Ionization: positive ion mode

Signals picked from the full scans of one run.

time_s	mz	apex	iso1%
690	528.273	3.5e1	-
690	525.773	3.5e1	-
690	508.287	3.0e1	-
690	539.757	1.6e1	-
691	541.762	2.9e1	-
691	1080.533	1.9e1	-
691	140.998	1.4e1	-
692	540.764	3.1e1	83
692	502.329	2.7e1	-
692	289.137	2.5e1	-
692	184.993	2.1e1	-
692	808.465	1.5e1	-
693	287.633	6.2e1	31
693	240.106	3.1e1	-
693	141.965	3.0e1	-
693	287.129	2.9e1	-
693	128.959	2.6e1	-
693	289.635	2.3e1	-
693	104.110	1.5e1	-
693	619.261	4.5e1	-
693	561.281	4.3e1	-
693	806.970	2.6e1	-
693	335.165	1.8e1	-
694	546.794	6.3e1	-
694	288.634	5.4e1	-
694	337.173	1.5e1	-
695	545.790	4.9e1	-
695	423.287	2.6e1	-
695	405.267	2.2e1	-
695	1151.522	1.8e1	96
695	633.206	5.5e1	-
695	573.238	2.3e1	-
695	1148.537	2.0e1	-
696	581.287	3.2e1	-
696	573.252	2.0e1	-
696	243.212	6.4e1	19
696	511.254	3.7e1	24
696	498.326	3.5e1	40
696	1047.686	1.4e1	-
697	355.276	4.8e1	-
